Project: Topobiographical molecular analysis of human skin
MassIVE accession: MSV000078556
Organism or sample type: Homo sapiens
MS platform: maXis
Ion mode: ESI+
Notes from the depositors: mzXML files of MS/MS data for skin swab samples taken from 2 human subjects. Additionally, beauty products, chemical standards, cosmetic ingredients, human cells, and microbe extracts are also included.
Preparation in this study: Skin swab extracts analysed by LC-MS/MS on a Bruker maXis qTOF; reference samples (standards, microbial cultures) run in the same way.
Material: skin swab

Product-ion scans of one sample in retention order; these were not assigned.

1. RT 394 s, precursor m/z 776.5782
776.5736,1000
759.5524,109
265.1600,101
760.5541,71
133.0856,61
213.2277,60
221.1395,58
441.2728,54
314.2186,46
349.2899,43
773.5605,43
177.1194,40
257.2478,40
283.1597,38
385.2360,38
634.6219,38
222.1043,37
607.6500,37
227.2395,35
234.1403,35
301.2826,35
416.3072,35
477.4041,35
164.9598,34
219.1245,34
310.1968,34
462.1054,34
161.1134,32

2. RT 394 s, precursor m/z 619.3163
619.3099,1000
499.3610,113
142.9375,65
319.2320,57
515.3690,50
616.4862,48
599.4745,38
389.7255,36
539.3592,36
308.8384,35
133.1020,33
253.0932,31
383.2808,31
496.3396,31
155.1378,30
275.1995,30
290.7246,30
500.3639,30
535.3381,30
616.3863,30
117.1018,29
166.0829,29
593.8432,29
615.4836,29
617.4868,29
237.0764,28
283.1597,28
324.2690,28

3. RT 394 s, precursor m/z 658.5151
658.5106,1000
641.4764,230
365.1384,167
337.1048,141
642.4855,119
656.4980,109
575.4210,104
656.9199,96
562.4111,93
140.0801,81
271.2624,78
451.3340,78
94.9482,73
105.0358,71
185.1293,68
655.8653,68
211.1499,66
217.0952,66
224.0674,66
265.1622,66
464.3736,66
596.2442,66
656.0741,66
178.9963,63
367.1763,63
411.2513,63
161.1336,61
283.1798,61

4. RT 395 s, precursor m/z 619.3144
619.3100,1000
499.3607,78
239.0900,45
500.3647,40
195.0578,33
142.9382,31
151.0328,22
309.1211,21
615.4855,21
265.1594,21
616.4822,20
471.3441,19
451.2964,19
495.3216,19
515.3572,18
265.1015,18
617.4714,18
115.9599,15
137.1352,15
283.1197,15
467.3994,15
144.9940,14
227.2486,14
365.1513,14
298.1489,14
305.9797,14
325.1942,14
351.8140,14

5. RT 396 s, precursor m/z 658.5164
658.5103,1000
561.3954,389
641.4820,232
562.4028,161
642.4768,72
577.3719,53
563.4046,43
543.3879,42
365.1293,41
277.0930,39
642.4917,39
459.2784,37
221.1438,36
469.3271,36
189.0430,31
233.0726,31
419.2374,29
331.2122,26
261.1714,26
425.7235,25
643.4818,25
102.0695,24
201.7971,24
205.1439,24
315.2896,24
341.2538,24
195.0657,23
297.1848,23

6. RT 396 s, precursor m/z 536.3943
536.3911,1000
528.3760,427
527.8745,259
265.1647,159
133.0863,151
530.8607,132
528.8746,115
436.7737,107
135.1192,102
463.2473,95
221.1363,93
301.2768,93
530.3479,88
495.3167,76
533.4581,76
233.0796,66
295.6922,63
296.1882,63
364.2065,63
529.3755,63
534.4459,63
103.0764,61
124.0774,61
175.0965,61
306.1362,61
123.1114,59
302.2797,59
362.7281,59

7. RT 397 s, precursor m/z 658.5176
561.3952,1000
641.4807,216
562.4001,211
642.4855,196
563.4143,112
315.2877,88
543.3974,67
459.2752,64
337.0929,53
553.4214,51
177.1080,48
277.0888,44
656.4501,42

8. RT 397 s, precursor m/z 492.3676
483.8496,1000
492.3610,866
484.3508,378
486.3269,330
395.2168,322
133.0852,265
484.8529,236
393.7452,172
254.1444,129
342.7577,126
384.7404,126
384.2296,123
221.1380,121
117.0953,110
486.8291,110
127.0720,96
327.2009,96
475.3408,96
489.3596,94
457.3813,89
485.3552,86
392.7409,83
430.0009,83
431.3172,78
201.1958,75
184.2159,72
301.7232,72
437.3508,72

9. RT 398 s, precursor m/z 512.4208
495.3873,1000
512.4156,452
496.3906,260
327.1999,206
257.2459,195
133.0856,189
221.1384,141
177.1140,123
301.2733,105
265.1642,88
497.3988,86
328.2029,64
258.2558,62
315.2925,62
509.4064,60
510.4031,60
451.3611,59
302.2762,50
271.2625,44
183.2066,41
407.3340,40

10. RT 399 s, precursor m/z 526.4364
509.4034,1000
526.4305,787
327.2004,440
510.4041,289
133.0855,144
177.1121,136
315.2875,112
328.2035,89
221.1383,86
511.4108,68
183.2140,51
227.2345,48
265.1661,48
271.2622,48
134.0921,41

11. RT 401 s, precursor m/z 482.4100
465.3766,1000
283.1747,595
482.4052,444
466.3820,281
177.1124,217
133.0872,115
284.1787,89
195.1192,78
183.2105,76
227.2364,68
315.2900,62
199.1309,50
239.1525,48
316.2907,48
465.4580,48
141.1129,46
177.1573,46
289.1669,46
426.1583,46
171.0627,44
273.1711,44
315.0119,44
381.2109,44
384.7364,44
93.0396,43
151.0722,43
207.2109,43
304.6730,43

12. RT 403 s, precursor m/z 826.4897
826.4805,1000
629.3537,238
147.0466,193
239.0948,188
221.0857,137
630.3564,100
103.0200,81
241.0903,65
222.0839,62
809.4638,59
587.3049,54
145.0688,50
323.1523,50
810.4689,50
481.1906,47
151.0195,44
517.0800,44
384.6741,43
438.0664,43
607.2872,41
791.4283,41
191.0728,40
478.7039,40
148.0487,38
205.0602,38
235.0982,38
366.1989,37
511.3670,37

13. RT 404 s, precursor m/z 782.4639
782.4540,1000
585.3298,324
147.0469,205
239.0950,186
103.0212,138
221.0830,124
586.3346,119
235.0972,73
222.0835,72
240.0929,65
279.1237,62
323.1454,61
236.1033,58
175.0589,44
223.0849,44
543.2839,44
766.4344,44
510.8233,35
191.0739,34
161.0983,29
115.0745,28
410.2439,27
602.4265,27
132.9209,25
271.1559,25
275.1402,25
281.1291,25
350.1935,25

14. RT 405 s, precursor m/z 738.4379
738.4298,1000
541.3044,242
147.0475,193
221.0846,110
103.0217,100
542.3055,85
239.0951,81
191.0724,57
133.0875,51
235.1014,45
499.2616,42
148.0488,35
279.1278,35
721.3963,35
722.4084,31
367.1790,29
189.0914,25
543.3093,23
101.0428,22
145.0707,21
175.0596,21
223.0819,21
323.1553,20
368.1777,20
222.0846,19
453.2430,19
149.0455,19
412.2056,19

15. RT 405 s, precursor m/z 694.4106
694.4037,1000
497.2774,433
147.0475,173
498.2797,128
221.0846,109
103.0212,102
235.0991,74
191.0742,71
239.0937,62
279.1252,49
323.1487,47
499.2791,47
455.2315,39
145.0684,38
659.3593,32
205.1238,31
677.3730,28
222.0892,27
240.0964,24
309.1390,23
367.1830,22
411.2060,21
409.2179,19

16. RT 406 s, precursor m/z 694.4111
694.4048,1000
497.2765,377
147.0460,254
498.2801,118
191.0747,95
103.0203,84
239.0944,76
235.0986,76
221.0833,48
659.3672,47
499.2749,45
365.1365,44
455.2324,44
145.0684,34
279.1260,32
222.0848,32
323.1555,30
367.1792,26
101.0400,24
265.1088,21
189.0979,21
233.1202,21
677.3865,21
236.0993,20
411.2071,18
161.0995,16
277.1464,16
366.1362,15

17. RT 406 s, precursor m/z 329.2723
237.2224,1000
219.2112,983
311.2577,444
149.0591,378
121.1019,351
135.1159,222
220.2124,216
255.2365,182
238.2271,171
109.0994,151
137.1325,124
125.0950,115
153.1273,115
123.1157,111
151.1461,107
163.1452,107
107.0851,95
312.2600,95
157.1197,84
149.1316,78
155.1393,76
239.2282,75
177.1624,73
139.1135,71
118.0853,69
139.1459,67
141.1317,65
97.0647,64

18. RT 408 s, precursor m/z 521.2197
521.2149,1000
321.1720,210
322.1738,107
189.0953,49
145.0682,44
103.0210,43
147.0468,43
233.1203,38
191.0747,33
177.0884,29
518.3049,28
234.1180,24
105.0329,23
323.1735,23
483.2643,20
161.0998,18
412.2197,18
133.0837,17
146.0693,16
206.1249,14
117.0932,13
265.1146,13
297.1741,13
484.2552,13
106.0363,13
178.0936,13
411.2231,13
519.3535,13

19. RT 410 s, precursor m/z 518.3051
321.1721,1000
145.0689,330
322.1780,218
233.1208,208
191.0740,130
147.0478,119
277.1417,104
189.0937,96
177.0903,88
103.0210,87
221.0834,80
518.3013,80
323.1711,79
265.1162,73
161.1014,72
222.0835,69
483.2640,63
148.0507,60
235.1071,55
105.0692,53
351.1715,53
515.3698,53
234.1209,52
101.0394,51
293.1761,49
263.1138,43
105.0331,41
146.0676,41

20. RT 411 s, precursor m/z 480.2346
480.2293,1000
283.1743,776
465.3774,638
466.3825,253
399.3071,238
177.1132,133
133.0878,103
284.1792,100
183.2091,93
400.3103,86
178.1221,83
279.1473,69
478.3472,67
278.1468,64
285.1775,64
221.1337,57
315.2905,55
217.1889,50
265.1601,50
271.2655,50
377.3172,50
189.0979,48
228.2447,48
190.0969,47
179.1186,45
173.0580,43
266.0797,43
399.1874,43

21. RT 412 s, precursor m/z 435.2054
239.1485,1000
435.2002,951
421.3500,562
133.0852,173
189.0456,173
221.1315,156
130.9998,120
377.3347,110
135.1006,102
414.3799,102
235.1171,99
141.1175,95
127.1415,92
141.1647,92
323.2635,92
396.3745,92
109.0699,88
127.9927,88
173.0475,88
341.2206,88
412.2154,88
137.1002,85
203.0634,85
230.1441,85
349.2116,85
433.1609,85
155.1773,81
159.1081,81

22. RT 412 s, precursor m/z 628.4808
413.3763,1000
414.3777,503
395.3684,299
339.2516,246
431.3925,215
396.3651,211
311.2580,201
133.1066,172
411.3516,127
259.2019,116
119.0831,113
163.0721,113
141.1120,109
333.2403,109
312.2501,106
311.2997,102
406.4104,99
176.0053,95
450.7883,95
139.1098,92
147.1197,92
271.1963,92
316.2130,92
201.1586,88
337.1046,88
383.1351,88
126.1368,85
185.9987,85

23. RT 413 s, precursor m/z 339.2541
339.2504,1000
337.1051,814
233.1553,55
196.0132,41
242.1548,39
337.2349,37
284.0167,35

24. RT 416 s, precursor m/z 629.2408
629.2367,1000
427.3573,88
463.3713,78
261.1079,74
163.0742,72
338.1118,70
337.0970,61
445.3722,59
306.2231,57
221.1215,55
241.2028,53
109.0658,51
255.2314,49
269.2613,49
311.2401,49
351.2725,49
445.9506,49
173.1313,47
381.2227,47
231.0742,45
293.2150,45
305.2253,45
319.2300,45
339.1120,45
364.2596,45
383.2053,45
391.0651,45
429.2277,45

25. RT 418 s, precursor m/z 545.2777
545.2742,1000
329.2079,342
317.1745,212
142.9350,151
379.1617,144
397.1656,119
217.1127,115
105.0357,104
485.2343,104
157.9939,97
218.1423,97
267.1219,97
376.2245,97
508.0181,97
126.0520,94
273.1765,90
318.1833,90
358.2505,90
373.0902,90
465.3166,90
521.4069,90
211.1969,86
120.0943,83
259.1199,83
507.9867,83
212.2097,79
219.1007,79
227.1166,79

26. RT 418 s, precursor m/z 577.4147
397.3464,1000
575.4104,404
495.3698,330
398.3469,320
415.3587,207
303.1827,185
285.1734,180
577.4097,149
267.1639,142
385.2124,58
496.3751,57
197.1326,56
286.1816,53
304.1879,53
115.0601,49
386.2278,49
123.0422,48
133.1021,47
416.3608,45
399.3486,44
255.2342,40
397.2232,40
513.3780,40

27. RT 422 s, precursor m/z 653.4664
337.1039,1000
338.1130,334
365.1313,303
644.9548,197
625.3785,134
175.0753,127
621.1144,102
362.1298,99
211.1046,95
555.6924,92
285.1707,88
401.2160,88
481.2610,88
323.2456,85
325.1993,85
133.0788,81
177.1102,81
205.1524,81
223.1040,81
336.2837,81
321.2325,77
357.2124,77
457.3174,77
610.3632,77
612.1478,77
649.4188,77
299.9436,74
308.2235,74

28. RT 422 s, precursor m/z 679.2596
365.1346,1000
337.1047,692
366.1391,205
677.4288,168
338.1105,164
496.2596,119
195.1016,107
203.1494,107
320.1393,107
348.0199,102
145.1017,98
406.0898,98
593.2325,98
167.1068,94
202.0485,94
207.0965,94
293.2523,94
149.0540,90
334.1521,90
368.1521,90
667.4497,90
197.0293,86
294.0838,86
451.2723,86
457.2834,86
557.3953,86
645.4550,86
206.9620,82

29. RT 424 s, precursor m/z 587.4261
587.4190,1000
579.4102,289
578.9145,150
133.0834,119
339.2036,79
403.7893,79
124.0841,71
585.4996,71
332.1617,69
457.3092,69
144.0760,66
221.1482,66
567.4113,66
393.2309,63
414.7305,63
429.3705,63
484.3371,63
526.2904,63
570.8503,63
184.1027,61
295.1774,61
353.7187,61
411.3561,61
493.3362,61
565.6033,61
178.0982,58
305.7432,58
318.1834,58

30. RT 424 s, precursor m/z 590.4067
587.9223,1000
587.4235,889
590.4026,852
588.4190,741
579.4315,386
578.9168,354
337.1045,243
581.3849,217
296.2019,185
133.0894,153
151.1076,153
411.3534,153
177.0956,148
309.1820,143
305.7606,137
421.2348,137
131.0864,132
249.1221,132
563.1140,132
579.9163,132
582.8962,132
199.0890,127
261.1694,127
317.7142,127
353.2102,127
457.3177,127
483.7946,127
148.0967,122

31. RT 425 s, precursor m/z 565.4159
556.9008,1000
557.4029,630
133.0857,588
557.9028,353
559.3663,328
562.3568,286
204.0859,277
283.1731,277
563.3907,244
123.1136,235
127.1471,235
317.1970,235
560.3618,227
548.8797,218
558.0201,218
111.0790,210
124.0819,210
510.2802,210
177.1161,202
199.0918,202
268.1598,202
323.3030,202
327.7574,202
350.2679,202
372.2823,202
468.7933,202
559.8988,202
323.2101,193

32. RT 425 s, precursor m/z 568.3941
568.3876,1000
565.9108,857
565.4103,687
566.4125,547
557.3992,468
133.0873,170
333.1917,170
556.8969,166
559.8724,159
557.0436,121
289.1604,102
375.2328,102
413.8078,102
557.9102,102
559.3650,102
522.8884,98
539.4960,98
134.0903,94
381.2850,94
450.7843,94
551.3166,94
161.1362,91
221.1423,91
255.1254,91
304.6907,91
363.2661,91
425.3750,91
231.1197,87

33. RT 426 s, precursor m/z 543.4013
543.3958,1000
534.8817,273
535.3801,141
537.3550,135
133.0858,98
537.8632,77
510.0116,68
535.8852,60
540.4404,46
320.6875,36
413.2837,36
199.1254,35
534.9976,35
155.0981,34
285.2795,32
372.2765,32
508.9059,32
93.0704,31
298.1660,31
526.3695,31
540.8499,31
153.0570,30
265.1508,30
377.2575,30
437.2873,30
439.2450,30
245.2030,29
303.9586,29

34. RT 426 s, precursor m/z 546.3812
546.3752,1000
543.8978,755
543.3956,627
535.3850,371
544.4000,368
534.8765,256
537.8630,202
537.3584,134
538.3570,117
535.8838,112
428.2709,84
221.1363,79
265.1607,76
298.1694,76
111.0705,74
396.7835,74
407.2849,74
217.2094,71
254.1413,71
524.3533,71
333.1962,68
389.2741,68
450.2693,68
457.1645,68
527.3876,68
544.3229,68
544.8434,68
440.7924,65

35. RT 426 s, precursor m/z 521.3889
521.3829,1000
512.8696,640
513.3716,292
515.3448,250
513.8698,184
133.0862,132
515.8484,132
102.0655,109
327.7623,107
516.3478,92
276.1619,88
510.0100,76
112.0303,65
125.1006,61
262.1761,59
271.1211,59
507.3596,59
330.2256,57
191.0660,55
337.2508,55
469.3475,55
493.3405,55
139.1450,52
144.0768,52
208.0763,52
254.1543,52
353.2438,52
383.7310,52

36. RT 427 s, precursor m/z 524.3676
521.8860,1000
521.3818,965
524.3638,709
513.3698,513
522.3837,490
516.3486,487
512.8678,434
515.3401,348
221.1352,196
513.8771,184
333.1791,171
133.0857,168
375.2095,146
177.1109,142
241.2491,133
459.1662,127
285.2763,120
233.0748,117
391.2184,117
417.2460,117
458.1769,114
515.8531,104
419.2059,101
168.1082,92
481.2682,92
141.1184,89
188.1582,85
193.1311,82

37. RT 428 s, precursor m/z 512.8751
511.3336,1000
512.8720,796
406.2403,299
255.2280,252
256.2362,224
510.3397,224
510.4144,224
427.2072,211
415.2741,197
400.2528,184
201.1056,177
221.1067,177
334.1758,177
510.2865,177
289.1717,170
320.1927,170
414.7528,170
494.3988,170
283.2299,163
298.1625,163
327.7658,163
178.1247,157
201.0830,157
225.1073,157
378.2275,157
497.3011,157
507.8747,157
195.1165,150

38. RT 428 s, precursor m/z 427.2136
427.2087,1000
178.0920,35
177.0945,19
199.1479,19
293.2116,18
401.3755,17
425.2909,16
111.1146,16
316.2061,15
325.2724,15
326.2704,15
279.2352,13
148.9958,13
327.2801,13
147.1255,12
209.9939,12
231.1680,12
333.2388,12
411.7070,12
412.3690,12
163.0728,12
207.1796,12
209.1160,12
251.2334,12
259.2416,12
297.6752,12
105.0704,11
401.3078,11

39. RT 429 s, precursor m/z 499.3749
499.3702,1000
497.3576,852
490.8559,692
491.3592,355
255.2322,247
493.3298,233
493.8276,224
491.8584,148
177.0886,125
392.7479,125
133.0856,122
395.2272,113
421.1912,113
238.2244,110
243.2304,93
318.1928,87
178.0956,84
237.2210,81
245.1189,78
384.7366,78
393.2505,78
283.1687,76
390.9983,76
151.1442,73
158.0040,73
221.1377,73
343.2366,73
452.3730,73

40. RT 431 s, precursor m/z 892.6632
892.6544,1000
875.6292,108
876.6289,58
117.0908,52
427.2149,51
133.0848,44
877.6624,40
529.3293,39
878.6169,36
889.4834,36
561.3599,35
682.5605,35
877.6162,34
428.2833,33
97.8708,30
125.0583,30
309.1844,30
635.3400,30
221.1334,29
241.2152,29
265.1627,29
235.1606,28
596.3655,28
173.0894,27
287.2834,27
375.2327,27
399.1199,27
437.2844,27

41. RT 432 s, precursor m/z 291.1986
161.0588,1000
179.0700,256
133.0635,180
118.0402,177
162.0636,156
103.0545,107
180.0761,65
289.2131,57
109.0643,52
119.0451,46
102.0594,43
105.0694,43
235.0995,41

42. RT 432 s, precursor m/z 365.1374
365.1363,1000
363.2520,102
243.0943,29
199.1712,24
323.2492,23
196.0258,20
345.2175,20
149.0616,19
226.2095,19
305.2113,17
318.2068,17
108.0424,16
237.1620,16
342.7724,16
362.2722,16
287.2395,15
322.2707,15
337.2982,15
119.0853,14
200.1677,14
322.1562,14
323.2206,14
347.2562,14
362.8756,14
323.2776,13
324.2230,12
321.2307,11

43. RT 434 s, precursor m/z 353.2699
313.1741,1000
199.0275,464
201.0175,453
293.2829,392
219.0281,361
126.9824,299
152.0990,278
184.9993,278
175.0358,268
308.1484,268
115.9726,247
223.1722,247
220.0671,237
296.1469,237
147.1230,227
309.1370,227
316.2695,227
130.9966,216
228.9932,216
277.0959,216
309.3031,216
311.2014,216
335.2925,216
350.3755,216
351.2577,216
240.1230,206
275.2389,206
293.1774,206

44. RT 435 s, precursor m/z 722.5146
722.5087,1000
718.5553,60
365.1355,59
506.3253,45
123.0805,39
719.5665,39
701.5237,38
395.2322,36
624.3546,36
163.0753,35
252.9412,35
507.2875,35
285.1707,34
308.2689,34
143.0039,32
149.0515,32
371.2259,32
465.2135,32
574.3376,32
597.8909,32
256.1357,31
308.3352,31
409.2896,31
620.2821,31
286.2798,29
368.3658,29
416.7736,29
720.4437,29

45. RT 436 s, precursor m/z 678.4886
678.4841,1000
365.1362,319
337.1005,247
366.1380,80
674.5308,74
675.5319,51
365.2594,47
331.1620,39
272.0221,36
338.1073,36
125.1317,34
469.2752,34
676.4940,34
191.1401,32
217.0833,32
271.1537,32
385.2592,32
604.6291,32
630.5057,32
649.4846,32
192.1476,31
207.1279,31
273.1481,31
308.2724,31
366.2355,31
439.2281,31
504.6845,31
676.5358,31

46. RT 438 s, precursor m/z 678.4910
365.1355,1000
337.1036,830
366.1306,261
338.1099,196
220.0625,146
379.2373,141
465.2199,136
335.3289,126
97.0992,121
153.0913,121
321.2335,121
407.2645,121
164.0772,116
175.1095,116
354.2308,116
141.1103,111
264.1209,106
330.2651,106
330.3012,106
339.2107,106
354.2654,106
366.2925,106
377.2882,106
385.1459,106
471.2343,106
471.3343,106
500.3429,106
196.1092,100

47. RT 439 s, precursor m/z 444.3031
347.3146,1000
295.2248,303
348.3172,192
151.0951,188
349.3189,76
277.2194,72
119.0852,64
296.2328,59
427.3264,54
427.3578,47
165.1301,45

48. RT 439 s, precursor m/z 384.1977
384.1928,1000
272.0683,170
273.0726,37
252.0931,29
253.0943,20
317.1623,19
251.0922,19
233.0722,18
274.0675,16
319.1649,16
250.0831,14
318.1627,14
239.2349,13
228.0815,12
293.1518,10
115.0728,9
199.0101,9
247.0901,9
252.8715,9
300.1542,9
130.9792,9
201.0293,9
235.0475,9
333.2638,9
113.0575,8
121.0264,8
139.0675,8
215.0081,8

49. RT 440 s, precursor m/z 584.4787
584.4720,1000
567.4447,654
568.4499,280
133.0856,148
371.2276,146
329.3029,111
221.1415,98
265.1651,98
177.1114,96
285.2792,77
309.1934,72
569.4540,62
319.1894,49
107.0854,47
341.1910,45
283.2654,43
327.2029,41
286.2810,40
241.2536,39
581.3647,37
257.1454,36
497.1144,34
141.1670,33
539.9526,33
547.2590,32
210.9658,31
221.0888,31
567.0269,31

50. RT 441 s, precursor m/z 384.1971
384.1932,1000
272.0668,256
273.0730,110
252.0874,67
233.0794,57
271.9958,43
161.1319,37
233.0582,37
299.1422,37
176.0633,36
179.0014,36
235.1158,36
281.1855,36
144.9987,34
189.0073,34
193.1300,34
319.1548,34
342.0769,34
128.9844,33
275.8759,33
323.1562,33
367.3856,33
376.2037,33
97.0628,31
251.0884,31
295.1247,31
381.2846,31
141.0891,30

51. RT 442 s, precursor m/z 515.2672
513.3563,1000
515.2604,836
397.2708,417
455.3116,361
454.3099,177
371.2635,164
398.2750,154
512.3380,128
435.3039,118
319.1973,115
329.2182,115
259.1322,98
376.2699,95
334.2486,89
183.1057,82
211.1364,82
512.2726,82
257.1807,79
175.1333,75
368.2552,75
151.0782,72
227.1317,72
237.1100,72
313.2754,72
331.2272,72
120.0895,69
135.0798,69
189.1602,69
